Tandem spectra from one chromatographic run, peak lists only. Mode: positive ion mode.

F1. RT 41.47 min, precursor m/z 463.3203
<pre>
463.320	100.0
340.186	31.5
333.250	27.7
415.132	25.6
205.084	24.4
312.206	23.5
391.727	23.1
461.328	22.7
188.109	21.9
342.317	21.0
365.286	20.6
448.230	20.6
447.347	20.2
423.164	19.8
156.135	19.3
162.158	19.3
174.098	19.3
312.329	18.9
385.287	18.5
253.135	18.1
309.153	18.1
461.441	18.1
461.803	18.1
353.267	17.7
413.166	17.7
185.035	17.2
394.226	17.2
461.251	17.2
227.231	16.8
396.246	16.8
109.062	16.4
172.112	16.4
131.084	16.0
324.184	16.0
49.915	15.6
191.182	15.6
</pre>

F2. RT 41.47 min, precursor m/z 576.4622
<pre>
576.463	100.0
573.239	35.9
263.124	34.4
573.482	31.8
574.393	27.8
325.122	22.2
540.098	21.8
573.318	21.8
231.174	21.1
165.100	20.7
526.355	20.4
222.107	18.9
83.025	18.5
366.872	18.5
297.861	17.8
331.264	17.8
573.518	17.8
360.237	17.4
521.672	17.4
538.315	17.4
314.145	16.7
535.238	16.7
574.473	16.7
305.201	16.3
332.231	16.3
491.766	15.9
500.229	15.9
574.911	15.9
227.105	15.2
550.060	15.2
574.111	15.2
573.427	14.8
333.170	14.4
337.259	14.4
201.120	14.1
274.293	14.1
</pre>

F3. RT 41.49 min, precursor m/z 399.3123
<pre>
399.309	100.0
380.318	26.9
397.293	24.1
154.052	17.6
263.288	17.3
268.163	17.3
393.168	16.7
215.040	14.5
333.228	14.5
361.132	14.5
115.996	13.6
266.099	13.6
219.074	13.3
301.706	12.7
208.045	12.3
184.076	12.0
381.165	11.7
306.244	11.4
323.278	10.8
247.237	10.5
331.220	10.5
199.937	10.2
140.122	9.9
322.349	9.3
324.298	8.0
397.156	8.0
357.145	6.2
216.129	4.3
346.020	4.3
</pre>

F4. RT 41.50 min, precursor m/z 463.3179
<pre>
463.319	100.0
176.111	46.6
461.336	46.6
123.113	37.6
385.150	36.8
415.095	36.1
174.083	35.3
119.081	34.6
133.102	33.1
193.138	33.1
292.171	32.3
417.274	31.6
153.054	30.8
461.427	30.8
200.080	30.1
423.143	29.3
460.304	29.3
135.001	28.6
219.104	28.6
350.313	28.6
419.352	28.6
228.134	27.1
391.136	27.1
452.928	27.1
391.242	26.3
118.059	25.6
65.934	24.8
425.149	24.8
310.283	24.1
393.302	24.1
289.242	23.3
320.228	23.3
369.153	23.3
397.132	23.3
415.861	23.3
459.374	22.6
</pre>

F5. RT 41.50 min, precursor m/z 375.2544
<pre>
195.130	100.0
341.261	80.7
315.227	77.2
308.283	70.2
293.232	66.7
373.225	66.7
373.286	63.1
316.238	61.4
177.086	59.7
221.092	59.7
219.993	57.9
277.166	57.9
373.352	54.4
371.150	49.1
126.056	43.9
363.357	33.3
281.963	31.6
305.264	19.3
113.871	10.5
</pre>

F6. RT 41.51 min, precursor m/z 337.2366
<pre>
337.235	100.0
335.262	21.6
177.208	20.8
185.064	20.8
167.176	20.0
51.035	19.2
140.914	18.8
307.188	18.8
309.961	17.2
322.217	16.0
245.889	15.2
292.178	15.2
240.170	14.0
334.678	14.0
251.278	11.6
241.151	11.2
334.842	11.2
209.024	10.8
299.173	10.8
334.373	7.2
216.112	6.4
</pre>

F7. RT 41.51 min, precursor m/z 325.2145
<pre>
101.857	100.0
107.094	97.8
218.151	97.8
323.134	97.8
323.289	97.8
230.051	68.9
308.200	68.9
323.182	62.2
245.222	44.4
311.163	44.4
193.927	13.3
</pre>

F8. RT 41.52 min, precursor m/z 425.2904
<pre>
423.269	100.0
243.184	69.7
264.163	69.7
283.130	69.7
121.101	67.1
187.170	67.1
360.732	65.8
107.081	62.0
151.034	60.8
326.299	59.5
215.108	58.3
163.101	57.0
282.134	57.0
249.909	55.7
332.924	55.7
177.012	54.5
255.214	54.5
319.798	53.2
191.102	51.9
188.089	50.7
205.124	50.7
159.116	49.4
350.294	49.4
409.331	48.1
353.319	46.9
422.273	46.9
285.191	45.6
109.114	44.3
422.342	44.3
423.340	44.3
325.212	43.1
161.081	41.8
241.194	41.8
296.301	39.3
155.012	38.0
165.093	38.0
</pre>

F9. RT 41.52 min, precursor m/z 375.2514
<pre>
141.092	100.0
315.229	96.2
373.337	96.2
277.133	92.3
100.980	88.4
176.122	82.7
180.097	82.7
131.093	80.8
350.961	80.8
219.858	76.9
167.058	75.0
373.310	71.1
358.266	69.2
371.384	57.7
309.265	51.9
371.894	48.1
141.815	46.2
373.145	42.3
373.744	28.9
331.981	26.9
55.006	11.5
</pre>

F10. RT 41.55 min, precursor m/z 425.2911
<pre>
425.287	100.0
423.186	59.9
423.267	52.1
283.144	47.2
252.124	43.7
301.230	38.7
322.179	38.7
423.390	38.7
338.169	38.0
188.156	35.9
353.279	35.9
149.048	35.2
423.331	33.1
135.112	31.7
393.228	31.7
143.085	31.0
151.076	31.0
230.118	31.0
373.218	31.0
177.089	30.3
229.193	30.3
303.211	29.6
126.037	28.2
423.426	28.2
215.117	27.5
217.104	27.5
242.125	27.5
255.141	27.5
207.180	26.8
255.234	26.8
282.137	26.8
201.162	24.6
410.221	24.6
272.167	23.9
203.170	23.2
155.064	21.8
</pre>

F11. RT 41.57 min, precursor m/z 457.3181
<pre>
457.312	100.0
455.293	47.1
455.216	23.5
411.363	20.6
455.329	18.6
95.094	18.3
262.045	17.0
175.118	16.7
187.058	16.3
350.269	16.0
221.137	15.7
249.180	15.7
119.092	15.4
179.146	15.4
308.319	15.4
184.173	14.7
324.231	14.7
414.181	14.7
439.353	14.7
454.321	14.7
165.092	14.4
359.242	14.4
205.162	14.1
381.811	14.1
392.212	14.1
451.504	13.7
203.182	12.7
401.369	12.7
437.211	12.7
187.039	12.4
261.189	12.4
453.339	12.4
149.154	12.1
437.423	11.8
190.171	11.1
201.123	11.1
</pre>

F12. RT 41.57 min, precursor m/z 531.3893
<pre>
531.382	100.0
529.364	11.5
529.441	10.2
528.397	9.8
517.254	8.1
294.114	8.0
440.379	7.6
429.904	7.1
465.301	7.1
474.313	7.1
518.417	6.9
529.421	6.6
218.158	6.5
274.185	6.5
514.332	6.3
233.120	6.2
280.170	6.2
328.217	6.2
493.320	6.2
529.497	6.2
109.099	5.9
403.367	5.9
526.543	5.9
366.210	5.8
176.069	5.7
272.249	5.5
461.210	5.5
529.243	5.5
258.145	5.4
318.176	5.4
336.106	5.4
513.408	5.4
514.463	5.4
137.056	5.3
309.014	5.3
479.929	5.3
</pre>

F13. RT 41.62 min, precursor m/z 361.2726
<pre>
361.270	100.0
106.062	19.2
359.255	16.6
359.267	15.9
344.200	11.9
359.310	11.2
359.241	10.6
295.003	10.3
123.083	10.1
276.221	10.1
137.096	9.3
340.150	8.8
358.372	8.8
331.254	8.0
145.073	7.3
250.941	7.3
268.297	7.3
149.130	6.7
107.071	6.5
262.879	6.0
359.141	5.8
359.186	5.8
292.090	5.4
297.059	5.2
176.096	4.5
190.984	4.5
107.104	3.4
99.013	1.3
</pre>

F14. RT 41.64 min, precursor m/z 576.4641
<pre>
576.457	100.0
574.386	45.9
573.417	31.3
573.291	24.9
573.328	23.1
574.875	21.9
573.473	21.6
559.519	21.4
217.142	17.5
489.331	17.0
233.198	15.8
573.242	15.8
287.766	15.5
532.292	15.5
166.063	15.2
322.143	14.9
370.213	14.9
558.304	14.9
164.032	14.6
216.171	14.6
165.103	14.0
286.173	14.0
334.228	14.0
241.043	13.7
449.385	13.7
574.304	13.7
169.817	13.5
198.078	13.5
231.066	12.9
546.541	12.9
163.126	12.6
223.084	12.6
294.170	12.6
300.130	12.6
367.120	12.6
465.314	12.6
</pre>

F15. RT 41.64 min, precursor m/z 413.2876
<pre>
413.286	100.0
315.288	19.6
393.346	16.5
349.268	16.0
411.279	13.3
175.163	13.1
313.277	12.6
410.334	12.3
107.086	12.1
338.184	12.1
239.249	11.9
163.068	11.6
411.365	11.1
367.177	10.7
243.218	9.9
317.049	9.7
411.326	9.7
235.231	9.4
378.287	9.4
108.146	9.2
121.097	9.2
149.132	9.2
190.160	9.2
198.097	9.2
310.252	9.2
241.203	9.0
320.098	8.7
394.360	8.5
190.193	8.2
411.398	8.2
288.205	8.0
326.300	7.7
329.291	7.7
372.109	7.7
264.277	7.5
182.802	7.3
</pre>

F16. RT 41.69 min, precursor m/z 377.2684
<pre>
377.266	100.0
145.111	22.4
375.212	19.7
211.145	18.5
334.292	18.5
183.114	17.8
267.203	17.8
358.751	17.4
195.118	17.0
198.150	17.0
339.237	16.6
141.832	16.2
374.324	15.8
354.164	15.4
161.134	15.1
133.079	14.3
159.123	14.3
375.278	13.9
237.165	13.5
375.152	13.5
374.286	13.1
289.049	12.7
375.244	12.7
375.310	12.7
252.186	12.0
332.209	12.0
106.935	11.6
223.838	11.6
372.001	11.6
246.147	8.9
324.044	8.5
352.120	8.1
333.290	6.6
260.732	5.0
</pre>

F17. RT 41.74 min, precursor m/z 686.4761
<pre>
686.471	100.0
621.479	37.6
683.487	29.6
617.512	29.3
684.471	28.9
164.009	23.7
137.068	23.0
225.104	23.0
684.514	22.3
372.270	21.6
404.249	19.2
417.242	18.8
614.475	18.5
682.876	18.5
281.276	18.1
331.197	18.1
403.188	18.1
604.363	18.1
279.229	17.8
348.203	17.8
684.685	17.8
117.091	17.4
120.970	17.4
683.427	17.4
279.272	17.1
682.959	17.1
666.590	16.7
545.452	16.4
684.623	16.4
152.153	16.0
553.270	16.0
654.474	16.0
684.018	16.0
337.237	15.7
463.433	15.7
682.548	15.7
</pre>

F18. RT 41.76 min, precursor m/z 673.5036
<pre>
673.507	100.0
670.504	59.5
670.514	50.1
671.492	50.1
671.418	31.2
670.593	28.9
391.243	22.5
603.376	22.2
669.508	21.9
670.469	21.9
232.907	19.9
669.589	19.9
310.123	19.6
240.136	19.3
325.901	19.3
670.485	19.3
459.354	18.7
263.085	18.0
617.340	17.7
397.272	17.4
670.403	17.4
261.215	16.7
386.147	16.4
403.215	16.1
485.350	16.1
487.385	16.1
418.270	15.1
461.235	15.1
496.851	15.1
556.459	15.1
571.456	15.1
137.058	14.8
185.831	14.8
304.091	14.8
495.969	14.8
604.475	14.8
</pre>

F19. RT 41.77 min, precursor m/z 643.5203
<pre>
641.486	100.0
640.495	40.8
640.419	33.7
333.240	32.2
626.428	31.1
367.215	30.1
624.449	29.6
164.060	29.1
199.109	29.1
191.088	28.1
217.145	28.1
159.071	27.5
152.079	26.0
204.109	26.0
379.250	26.0
531.161	26.0
468.876	25.0
595.140	25.0
211.114	24.5
407.322	24.5
497.768	24.5
630.473	24.5
640.956	24.5
350.174	23.5
383.261	23.5
640.559	23.0
232.124	21.9
309.175	21.9
485.367	21.9
586.455	21.9
627.521	21.9
641.898	21.9
127.104	21.4
467.332	21.4
506.273	21.4
624.551	21.4
</pre>

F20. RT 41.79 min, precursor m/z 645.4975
<pre>
642.518	100.0
643.588	99.2
643.470	97.6
645.496	96.1
643.498	89.9
351.256	83.7
643.419	71.3
643.539	65.1
642.582	63.5
362.251	61.2
579.513	47.3
190.124	46.5
439.401	43.4
642.368	42.6
144.915	41.8
264.183	41.8
293.192	41.1
343.259	40.3
191.100	39.5
606.438	39.5
625.536	39.5
235.092	38.7
363.086	38.7
629.466	38.7
163.170	38.0
169.074	38.0
166.122	36.4
442.294	36.4
371.170	35.7
509.455	35.7
643.481	35.7
232.127	34.9
243.038	34.9
246.148	34.9
387.207	34.9
527.384	34.9
</pre>

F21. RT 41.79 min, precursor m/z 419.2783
<pre>
419.277	100.0
296.111	27.8
251.130	19.5
280.137	19.2
353.320	18.4
241.247	18.0
153.056	17.7
203.136	16.5
123.894	15.8
282.121	15.8
359.341	15.4
320.176	15.0
349.258	15.0
157.141	14.3
401.190	14.3
401.341	14.3
350.210	13.5
359.250	13.5
417.259	13.5
373.319	13.2
416.256	13.2
327.137	11.7
321.177	11.3
243.119	10.2
417.385	10.2
357.191	9.8
360.291	9.4
416.333	9.4
</pre>

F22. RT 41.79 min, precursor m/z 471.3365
<pre>
469.371	100.0
469.315	97.8
279.233	63.0
122.990	61.9
190.139	60.9
347.176	56.5
469.459	55.4
189.123	54.3
469.285	54.3
342.881	53.2
437.353	53.2
117.986	52.2
271.217	52.2
175.036	51.1
457.273	51.1
335.207	50.0
362.268	47.8
443.264	47.8
468.442	47.8
206.151	45.6
208.209	45.6
439.376	45.6
176.088	42.4
440.390	42.4
259.108	41.3
430.373	41.3
455.217	41.3
356.223	40.2
236.172	39.1
398.304	39.1
468.886	38.0
469.298	38.0
409.304	33.7
216.133	32.6
396.282	32.6
</pre>

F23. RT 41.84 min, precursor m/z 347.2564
<pre>
347.259	100.0
123.081	36.5
233.102	34.3
345.242	32.8
207.060	28.5
297.893	27.0
318.280	23.4
320.967	22.6
46.991	21.9
319.107	19.7
345.186	18.2
286.134	15.3
227.898	12.4
336.362	5.1
</pre>

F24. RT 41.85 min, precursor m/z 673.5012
<pre>
671.530	100.0
671.463	89.7
671.388	57.1
595.412	56.4
249.145	55.6
670.479	54.0
277.190	51.6
393.267	48.4
305.873	46.8
671.326	44.5
260.175	43.6
164.005	41.3
329.725	41.3
158.114	39.7
263.902	39.7
373.288	39.7
393.339	38.9
405.359	38.9
661.728	38.9
332.141	38.1
434.161	38.1
670.987	37.3
671.905	37.3
135.041	36.5
302.703	36.5
335.217	36.5
357.278	36.5
401.251	36.5
505.290	36.5
340.242	35.7
380.243	35.7
211.204	34.9
220.130	34.9
235.122	34.9
531.428	34.9
541.329	34.9
</pre>

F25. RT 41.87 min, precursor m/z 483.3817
<pre>
481.362	100.0
419.275	81.8
483.376	53.4
441.127	29.2
246.120	26.3
481.492	25.9
480.351	25.5
163.152	23.9
451.369	23.5
481.270	22.7
141.149	21.1
464.320	21.1
218.155	20.6
380.297	20.6
418.338	20.2
467.419	19.8
203.119	19.4
61.001	19.0
222.126	19.0
116.056	18.6
305.918	18.6
328.206	18.6
369.238	18.6
202.137	18.2
420.380	18.2
439.129	18.2
464.367	18.2
480.433	17.8
457.196	17.0
192.115	16.6
206.105	16.6
217.193	16.6
211.212	16.2
326.336	16.2
469.394	16.2
471.304	16.2
</pre>

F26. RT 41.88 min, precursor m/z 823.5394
<pre>
823.530	100.0
820.572	29.2
184.073	26.8
819.566	22.2
816.982	19.2
692.552	16.7
813.507	16.1
471.316	15.8
351.173	15.2
70.959	14.9
821.520	14.9
555.263	14.6
608.603	14.6
816.289	14.6
821.604	14.3
572.306	14.0
690.471	14.0
760.582	13.7
794.995	13.7
429.326	13.4
462.237	13.4
477.257	13.4
754.560	13.4
123.116	13.1
139.951	13.1
399.225	12.5
455.225	12.5
781.540	12.5
760.469	12.2
777.338	12.2
779.557	12.2
807.631	12.2
296.863	11.9
424.191	11.9
698.552	11.9
394.190	11.5
</pre>

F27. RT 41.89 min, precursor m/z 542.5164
<pre>
522.523	100.0
540.531	94.3
542.517	53.1
270.277	45.1
267.287	41.7
285.302	41.7
243.159	36.6
365.400	33.2
525.493	32.0
540.311	32.0
524.519	30.9
540.833	30.9
488.355	29.7
527.487	28.6
266.281	27.4
525.500	27.4
528.520	27.4
229.129	26.9
294.275	26.9
540.390	26.9
169.053	26.3
88.046	25.7
350.734	25.7
389.255	25.7
409.214	25.1
512.307	25.1
261.221	24.6
284.296	24.6
439.276	24.6
475.170	24.6
501.350	24.6
540.126	24.6
177.115	24.0
283.813	24.0
379.416	24.0
504.499	24.0
</pre>

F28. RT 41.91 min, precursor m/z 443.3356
<pre>
443.335	100.0
375.227	55.6
441.333	41.9
379.284	33.3
398.708	32.3
136.152	26.8
441.301	25.8
268.030	25.2
197.088	24.2
427.232	23.7
156.133	23.2
326.238	23.2
388.342	23.2
415.230	23.2
347.253	22.7
428.239	21.7
313.166	21.2
131.080	20.7
215.143	20.7
218.137	20.7
440.276	20.7
148.005	19.7
377.223	19.7
440.318	19.7
426.303	18.7
440.389	17.7
357.172	17.2
376.216	17.2
211.180	16.7
227.108	16.2
441.119	16.2
193.128	15.7
228.143	14.6
366.252	14.6
</pre>

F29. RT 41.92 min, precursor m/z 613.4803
<pre>
611.471	100.0
613.476	69.1
610.367	48.0
355.084	44.7
592.247	44.7
319.287	43.9
579.182	43.9
611.383	42.3
174.085	39.8
545.356	39.8
478.701	39.0
508.437	39.0
152.077	38.2
258.180	38.2
368.317	38.2
287.247	37.4
441.082	37.4
135.004	36.6
202.125	36.6
333.221	36.6
303.197	35.8
321.141	35.8
595.460	35.8
597.587	35.8
610.538	35.8
177.052	35.0
280.227	35.0
334.097	35.0
506.528	35.0
546.265	35.0
600.439	35.0
254.110	34.2
286.018	34.2
549.226	34.2
577.523	34.2
357.240	33.3
</pre>

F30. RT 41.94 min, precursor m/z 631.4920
<pre>
631.488	100.0
629.463	80.3
628.857	53.6
628.592	48.8
627.469	46.5
628.491	44.9
562.527	41.7
347.209	40.9
225.102	40.2
430.180	40.2
277.183	39.4
300.220	39.4
298.991	38.6
420.118	37.8
628.424	37.8
582.248	37.0
629.086	37.0
405.262	36.2
215.128	35.4
378.167	35.4
495.433	35.4
560.528	35.4
147.114	34.6
565.521	34.6
137.133	33.9
375.261	33.9
549.445	33.9
336.310	33.1
386.131	33.1
206.068	32.3
351.233	32.3
564.503	32.3
569.504	32.3
299.198	31.5
379.312	31.5
379.285	30.7
</pre>

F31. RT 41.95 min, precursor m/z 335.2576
<pre>
335.253	100.0
333.336	32.6
200.979	25.4
144.014	23.7
290.895	21.4
247.241	21.0
195.178	19.6
220.021	19.6
292.250	19.2
333.392	19.2
303.298	18.3
321.312	17.9
333.238	17.9
225.033	17.0
305.261	15.6
332.328	15.6
333.207	15.6
287.193	15.2
333.165	14.7
232.907	12.1
283.944	11.2
241.265	10.7
275.240	10.3
333.752	8.9
94.917	2.7
</pre>

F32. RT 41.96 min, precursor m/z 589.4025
<pre>
589.399	100.0
587.426	46.1
576.450	42.7
587.514	42.2
577.454	37.3
586.480	32.8
572.536	32.3
385.186	28.9
177.100	26.5
177.060	25.0
249.161	25.0
429.121	25.0
579.733	25.0
164.932	24.5
282.131	24.0
277.176	23.5
573.535	23.5
188.107	23.0
308.123	23.0
571.430	22.5
311.269	22.1
217.145	21.6
296.141	21.6
504.807	21.6
234.189	21.1
571.984	21.1
587.360	21.1
204.061	20.6
220.959	20.6
218.152	20.1
336.252	20.1
457.309	20.1
489.332	20.1
184.068	19.6
273.129	19.6
292.117	19.6
</pre>

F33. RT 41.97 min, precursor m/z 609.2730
<pre>
609.269	100.0
560.239	45.7
607.463	42.9
591.258	34.2
516.245	33.0
550.259	32.7
560.206	25.5
607.404	24.3
606.434	24.0
475.211	23.7
531.227	23.7
606.481	23.1
559.245	22.8
220.953	20.7
521.250	20.1
606.328	19.8
511.233	18.9
549.234	18.9
523.257	17.7
575.388	17.7
455.101	17.4
586.068	17.4
504.244	17.1
576.867	17.1
602.818	16.2
255.172	15.6
293.910	15.6
475.228	15.6
266.829	15.3
459.211	15.3
324.262	15.0
205.785	14.7
325.219	14.7
386.404	14.7
535.210	14.7
217.075	14.4
</pre>

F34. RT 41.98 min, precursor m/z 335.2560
<pre>
335.253	100.0
333.336	38.9
333.240	26.0
156.142	23.0
292.254	22.2
333.293	20.5
240.142	18.8
333.159	16.7
230.977	14.6
270.274	14.6
321.322	14.6
140.146	14.2
333.192	13.4
241.280	13.0
206.128	12.5
333.377	11.3
303.304	10.0
332.390	10.0
333.134	9.6
332.336	8.8
292.994	8.4
</pre>

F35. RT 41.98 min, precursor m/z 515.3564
<pre>
515.355	100.0
234.155	26.6
275.229	19.7
142.940	18.2
513.350	18.2
253.020	16.4
148.070	14.6
512.835	14.6
474.286	14.3
176.061	13.4
189.070	13.4
93.066	13.1
196.006	13.1
306.004	13.1
204.060	12.8
391.211	12.8
497.430	12.8
237.104	12.5
219.118	12.2
237.196	12.2
315.192	11.9
341.934	11.9
423.315	11.9
290.209	11.6
512.380	11.6
502.332	11.3
513.417	11.3
136.075	11.0
350.960	11.0
388.235	11.0
254.148	10.7
341.294	10.7
201.108	10.2
293.130	10.2
305.156	10.2
431.235	10.2
</pre>

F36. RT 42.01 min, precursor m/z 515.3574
<pre>
515.351	100.0
513.359	21.7
513.321	20.3
436.016	13.9
190.074	13.6
448.498	13.1
207.096	12.8
436.303	12.6
393.328	12.3
191.178	12.0
447.366	11.5
469.342	11.5
472.978	11.5
154.118	11.2
500.319	11.2
128.069	11.0
124.938	10.7
271.156	10.7
320.146	10.7
409.273	10.7
511.807	10.4
201.054	10.2
423.072	10.2
266.154	9.9
283.125	9.9
303.223	9.9
173.141	9.6
255.153	9.6
177.062	9.4
334.208	9.4
185.112	9.1
253.143	9.1
456.326	9.1
250.128	8.8
381.936	8.8
441.192	8.8
</pre>

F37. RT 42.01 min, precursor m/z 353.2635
<pre>
353.263	100.0
174.071	43.1
113.104	38.5
263.232	36.9
223.091	34.6
139.079	31.5
287.205	30.8
105.066	28.5
333.245	28.5
267.225	27.7
247.252	26.9
309.204	26.1
313.291	26.1
162.096	24.6
184.062	24.6
351.272	24.6
179.174	23.1
335.274	23.1
115.126	20.8
293.129	19.2
331.302	16.1
349.307	14.6
</pre>

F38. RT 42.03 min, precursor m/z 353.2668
<pre>
353.263	100.0
165.134	28.2
184.078	27.7
185.116	26.1
333.294	24.1
206.091	22.6
309.793	22.0
221.770	21.0
351.271	20.0
351.155	19.5
234.146	19.0
287.206	18.5
351.203	18.5
351.243	17.9
236.281	17.4
251.152	17.4
285.255	16.9
331.307	16.4
91.971	15.4
125.081	15.4
265.247	14.4
140.170	12.8
308.098	10.8
313.293	8.7
350.752	3.1
</pre>

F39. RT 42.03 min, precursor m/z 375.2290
<pre>
375.231	100.0
156.137	43.4
315.270	35.7
373.241	28.0
159.121	26.9
372.327	25.3
58.090	24.7
260.145	24.2
359.234	24.2
287.210	23.6
348.087	23.1
334.267	21.4
157.155	20.9
315.239	20.9
355.265	19.2
253.185	18.7
341.126	18.1
184.062	17.6
354.318	17.0
315.226	15.4
248.248	13.7
149.042	12.6
309.293	11.0
121.062	10.4
359.336	10.4
93.957	9.9
256.085	3.3
</pre>

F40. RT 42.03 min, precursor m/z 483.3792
<pre>
481.366	100.0
483.377	70.7
481.261	43.3
481.307	28.0
481.273	21.8
219.130	19.8
419.268	19.5
165.096	18.4
429.680	18.4
417.132	18.1
328.245	17.7
238.247	17.4
464.233	17.4
338.380	17.1
443.126	17.1
272.160	16.7
440.355	16.4
441.321	16.4
463.454	16.4
480.355	16.4
287.021	16.0
442.306	16.0
415.317	15.4
216.147	14.7
439.179	14.7
441.126	14.7
401.272	14.3
420.354	14.3
421.341	14.3
187.032	14.0
466.279	14.0
268.176	13.6
439.242	13.6
439.346	13.3
440.263	13.3
470.332	13.3
</pre>

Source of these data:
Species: Mus musculus
Acquired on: maXis
Run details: material: feces
Study: Autism MIA mouse model 20140808
Keywords: proteomics
